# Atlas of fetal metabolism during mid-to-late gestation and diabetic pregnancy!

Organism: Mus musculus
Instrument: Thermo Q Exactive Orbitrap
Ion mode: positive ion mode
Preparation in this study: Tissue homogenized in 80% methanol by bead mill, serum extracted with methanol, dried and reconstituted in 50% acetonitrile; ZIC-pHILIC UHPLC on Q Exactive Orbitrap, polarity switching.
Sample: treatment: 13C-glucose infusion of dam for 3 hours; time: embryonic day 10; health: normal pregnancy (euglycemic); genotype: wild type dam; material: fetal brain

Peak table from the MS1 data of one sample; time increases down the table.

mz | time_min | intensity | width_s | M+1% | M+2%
143.0234 | 8.85 | 1.2e4 | 19 | - | -
349.0538 | 8.85 | 1.2e4 | 13 | - | -
222.1962 | 8.85 | 1.1e4 | 33 | - | -
308.1086 | 8.85 | 8.8e3 | 19 | - | -
221.0766 | 8.91 | 6.1e4 | 16 | - | -
142.0449 | 8.91 | 3.5e4 | 23 | - | -
142.0217 | 8.91 | 2.4e4 | 13 | - | -
142.0206 | 8.91 | 2.4e4 | 19 | - | -
142.0314 | 8.91 | 2.2e4 | 16 | - | -
304.0316 | 8.91 | 1.1e4 | 33 | - | -
202.1435 | 8.91 | 1.1e4 | 26 | - | -
338.0756 | 8.96 | 1.4e5 | 16 | - | -
261.9848 | 8.96 | 5.4e4 | 16 | - | -
481.8837 | 8.96 | 4.9e4 | 13 | - | -
557.8784 | 8.96 | 3.9e4 | 13 | - | -
248.0872 | 8.96 | 2.5e4 | 16 | - | -
193.1334 | 8.96 | 1.7e4 | 196 | - | -
220.0811 | 8.96 | 1.5e4 | 39 | - | -
248.0526 | 8.96 | 1.3e4 | 20 | - | -
200.1280 | 8.96 | 8.9e3 | 43 | - | -
260.1278 | 8.96 | 8.5e3 | 29 | - | -
200.1836 | 8.96 | 7.9e3 | 30 | - | -
459.9017 | 9.02 | 2.1e5 | 13 | - | -
335.0730 | 9.02 | 1.0e5 | 20 | - | -
136.0617 | 9.02 | 7.9e4 | 23 | - | -
184.0242 | 9.02 | 5.5e4 | 17 | - | -
146.9802 | 9.02 | 4.4e4 | 188 | - | -
228.1227 | 9.02 | 3.2e4 | 157 | - | -
293.0973 | 9.02 | 3.1e4 | 40 | - | -
492.0074 | 9.02 | 2.2e4 | 17 | - | -
223.0745 | 9.02 | 1.7e4 | 20 | - | -
191.1104 | 9.02 | 1.6e4 | 193 | - | -
206.1022 | 9.02 | 8.0e3 | 16 | - | -
98.9846 | 9.07 | 1.9e5 | 16 | - | -
279.0470 | 9.07 | 1.4e5 | 16 | - | -
116.0109 | 9.07 | 1.0e5 | 16 | - | -
144.9820 | 9.07 | 9.1e4 | 253 | - | -
140.0106 | 9.07 | 8.8e4 | 16 | - | -
514.8365 | 9.07 | 8.5e4 | 20 | - | -
324.0584 | 9.07 | 6.6e4 | 26 | 16 | -
120.9663 | 9.07 | 5.5e4 | 26 | - | -
257.1490 | 9.07 | 2.7e4 | 78 | - | -
653.7853 | 9.07 | 2.5e4 | 20 | - | -
294.9373 | 9.07 | 2.3e4 | 20 | - | -
392.9138 | 9.07 | 1.8e4 | 16 | - | -
399.9034 | 9.07 | 1.5e4 | 16 | - | -
181.0706 | 9.07 | 1.3e4 | 16 | - | -
180.1018 | 9.07 | 8.9e3 | 23 | - | -
183.0401 | 9.07 | 8.3e3 | 20 | - | -
122.0601 | 9.07 | 6.4e3 | 46 | - | -
438.8415 | 9.13 | 2.1e5 | 26 | 5 | -
414.8832 | 9.13 | 1.2e5 | 30 | 13 | 11
531.8631 | 9.13 | 8.8e4 | 23 | - | -
338.0853 | 9.13 | 8.0e4 | 36 | 17 | 11
218.9426 | 9.13 | 8.0e4 | 26 | - | -
400.8999 | 9.13 | 5.2e4 | 26 | - | -
414.8960 | 9.13 | 4.4e4 | 23 | - | -
528.8377 | 9.13 | 4.3e4 | 30 | - | -
654.7685 | 9.13 | 4.2e4 | 26 | - | -
617.8224 | 9.13 | 4.1e4 | 33 | 67 | -
629.8397 | 9.13 | 3.7e4 | 23 | - | -
239.9245 | 9.13 | 2.5e4 | 16 | - | -
626.8146 | 9.13 | 2.5e4 | 26 | - | -
658.7405 | 9.13 | 2.3e4 | 23 | - | -
161.9925 | 9.13 | 2.1e4 | 23 | - | -
612.8121 | 9.13 | 2.0e4 | 20 | - | -
366.0801 | 9.13 | 1.6e4 | 23 | - | -
512.8600 | 9.13 | 1.4e4 | 23 | - | -
319.8907 | 9.13 | 1.4e4 | 16 | - | -
118.0687 | 9.13 | 1.3e4 | 103 | - | -
727.8167 | 9.13 | 1.3e4 | 20 | - | -
139.0501 | 9.13 | 1.3e4 | 493 | - | -
710.7891 | 9.13 | 1.2e4 | 16 | - | -
706.5119 | 9.13 | 1.1e4 | 26 | - | -
422.8815 | 9.13 | 9.9e3 | 20 | - | -
174.0396 | 9.13 | 9.8e3 | 13 | - | -
217.0816 | 9.13 | 9.4e3 | 46 | - | -
244.8799 | 9.13 | 7.5e3 | 13 | - | -
218.1244 | 9.13 | 7.5e3 | 16 | - | -
830.7466 | 9.13 | 6.9e3 | 20 | - | -
203.0524 | 9.18 | 1.5e5 | 33 | 6 | -
74.0970 | 9.18 | 1.3e5 | 23 | - | -
353.9198 | 9.18 | 8.4e4 | 33 | - | -
198.0760 | 9.18 | 7.6e4 | 20 | - | -
205.0817 | 9.18 | 5.4e4 | 16 | - | -
618.0729 | 9.18 | 4.9e4 | 43 | - | -
244.0787 | 9.18 | 4.2e4 | 33 | - | -
243.0259 | 9.18 | 3.8e4 | 26 | - | -
337.1150 | 9.18 | 3.3e4 | 30 | - | -
536.8187 | 9.18 | 3.2e4 | 26 | - | -
152.0705 | 9.18 | 3.1e4 | 20 | - | -
278.0631 | 9.18 | 3.1e4 | 26 | - | -
282.1000 | 9.18 | 2.4e4 | 36 | - | -
706.3691 | 9.18 | 2.4e4 | 16 | - | -
454.8155 | 9.18 | 2.2e4 | 23 | - | -
142.0862 | 9.18 | 2.1e4 | 415 | - | -
450.0771 | 9.18 | 2.0e4 | 17 | - | -
199.0792 | 9.18 | 1.9e4 | 13 | - | -
256.1020 | 9.18 | 1.7e4 | 26 | - | -
540.8326 | 9.18 | 1.7e4 | 26 | - | -
573.8191 | 9.18 | 1.7e4 | 26 | - | -
545.0436 | 9.18 | 1.7e4 | 13 | - | -
706.0828 | 9.18 | 1.7e4 | 56 | - | -
671.7961 | 9.18 | 1.7e4 | 23 | - | -
452.0838 | 9.18 | 1.6e4 | 13 | - | -
491.8918 | 9.18 | 1.6e4 | 23 | - | -
732.7720 | 9.18 | 1.3e4 | 23 | - | -
556.7919 | 9.18 | 1.3e4 | 20 | - | -
258.6623 | 9.18 | 1.2e4 | 23 | - | -
618.5742 | 9.18 | 1.1e4 | 33 | - | -
201.1120 | 9.18 | 1.1e4 | 49 | - | -
220.1818 | 9.18 | 7.9e3 | 26 | - | -
219.0263 | 9.18 | 7.8e3 | 20 | - | -
416.8709 | 9.18 | 7.7e3 | 23 | - | -
638.8090 | 9.18 | 7.4e3 | 13 | - | -
171.0051 | 9.24 | 2.1e5 | 16 | 15 | -
174.0153 | 9.24 | 1.1e5 | 16 | - | -
336.8934 | 9.24 | 9.8e4 | 33 | - | -
131.1179 | 9.24 | 7.7e4 | 23 | 13 | -
191.0417 | 9.24 | 3.8e4 | 16 | - | -
618.1988 | 9.24 | 3.8e4 | 46 | - | -
500.0221 | 9.24 | 3.5e4 | 23 | - | -
215.1021 | 9.24 | 2.8e4 | 23 | - | -
133.1246 | 9.24 | 2.5e4 | 23 | - | -
283.0184 | 9.24 | 2.4e4 | 23 | - | -
460.8234 | 9.24 | 2.4e4 | 26 | - | -
246.0365 | 9.24 | 2.3e4 | 20 | - | -
634.7953 | 9.24 | 2.1e4 | 26 | - | -
249.0462 | 9.24 | 2.0e4 | 23 | - | -
212.0326 | 9.24 | 1.6e4 | 17 | - | -
534.8562 | 9.24 | 1.3e4 | 23 | - | -
112.0508 | 9.24 | 1.1e4 | 23 | - | -
281.0732 | 9.24 | 9.4e3 | 17 | - | -
389.1303 | 9.24 | 8.5e3 | 13 | - | -
256.9273 | 9.29 | 8.3e4 | 36 | - | -
188.0316 | 9.29 | 8.0e4 | 16 | - | -
261.0365 | 9.29 | 5.3e4 | 23 | - | -
192.9871 | 9.29 | 4.6e4 | 16 | - | -
430.8608 | 9.29 | 4.1e4 | 33 | - | -
267.0564 | 9.29 | 2.6e4 | 16 | - | -
273.9537 | 9.29 | 2.5e4 | 33 | - | -
706.2253 | 9.29 | 2.4e4 | 29 | - | -
436.8779 | 9.29 | 2.3e4 | 33 | - | -
195.9972 | 9.29 | 2.3e4 | 13 | - | -
264.0467 | 9.29 | 2.1e4 | 16 | - | -
262.0401 | 9.29 | 2.0e4 | 16 | - | -
676.7511 | 9.29 | 1.8e4 | 26 | - | -
157.0106 | 9.29 | 1.7e4 | 13 | - | -
278.9845 | 9.29 | 1.6e4 | 16 | - | -
198.1121 | 9.29 | 1.5e4 | 72 | - | -
263.0432 | 9.29 | 1.5e4 | 13 | - | -
705.9388 | 9.29 | 1.4e4 | 30 | - | -
578.7740 | 9.29 | 1.1e4 | 20 | - | -
137.1324 | 9.29 | 8.6e3 | 43 | - | -
232.1176 | 9.29 | 7.3e3 | 23 | - | -
153.0908 | 9.29 | 7.2e3 | 16 | - | -
191.0661 | 9.35 | 1.6e5 | 16 | 10 | -
358.8753 | 9.35 | 7.1e4 | 19 | - | -
278.9092 | 9.35 | 6.1e4 | 20 | - | -
240.9246 | 9.35 | 5.4e4 | 27 | - | -
338.9011 | 9.35 | 3.8e4 | 33 | - | -
212.1250 | 9.35 | 3.4e4 | 36 | - | -
273.0364 | 9.35 | 2.9e4 | 20 | - | -
209.9927 | 9.35 | 2.8e4 | 13 | - | -
332.0531 | 9.35 | 2.6e4 | 23 | - | -
436.8650 | 9.35 | 2.2e4 | 33 | - | -
357.9332 | 9.35 | 2.0e4 | 36 | - | -
184.1373 | 9.35 | 1.7e4 | 23 | - | -
296.0112 | 9.35 | 1.5e4 | 23 | - | -
158.9218 | 9.35 | 1.5e4 | 19 | - | -
313.0286 | 9.35 | 1.4e4 | 13 | - | -
617.6968 | 9.35 | 1.4e4 | 33 | - | -
373.9104 | 9.35 | 1.4e4 | 36 | - | -
570.7937 | 9.35 | 1.2e4 | 13 | - | -
554.8159 | 9.35 | 1.1e4 | 30 | - | -
648.7961 | 9.35 | 1.1e4 | 26 | - | -
256.8984 | 9.35 | 1.0e4 | 23 | - | -
231.0107 | 9.40 | 6.0e4 | 17 | - | -
212.1321 | 9.40 | 6.0e4 | 65 | - | -
617.9477 | 9.40 | 4.8e4 | 43 | - | -
665.0377 | 9.40 | 2.5e4 | 13 | 56 | -
291.0469 | 9.40 | 2.3e4 | 16 | - | -
595.0637 | 9.40 | 1.9e4 | 13 | - | -
478.8343 | 9.40 | 1.8e4 | 16 | - | -
502.9850 | 9.40 | 1.8e4 | 16 | - | -
246.9848 | 9.40 | 1.6e4 | 33 | - | -
205.1544 | 9.40 | 1.6e4 | 23 | - | -
671.0574 | 9.40 | 1.5e4 | 13 | - | -
303.0467 | 9.40 | 1.3e4 | 26 | - | -
408.1061 | 9.40 | 1.2e4 | 13 | - | -
275.9340 | 9.40 | 1.0e4 | 57 | - | -
308.0753 | 9.40 | 9.8e3 | 13 | - | -
114.0551 | 9.40 | 9.6e3 | 461 | - | -
392.2868 | 9.40 | 9.1e3 | 36 | - | -
278.2110 | 9.40 | 8.3e3 | 29 | - | -
218.1019 | 9.40 | 8.2e3 | 26 | - | -
158.0963 | 9.40 | 6.7e3 | 43 | - | -
584.0878 | 9.45 | 2.2e5 | 16 | 46 | -
405.0085 | 9.45 | 1.4e5 | 16 | 21 | 16
590.1079 | 9.45 | 1.4e5 | 16 | 35 | 22
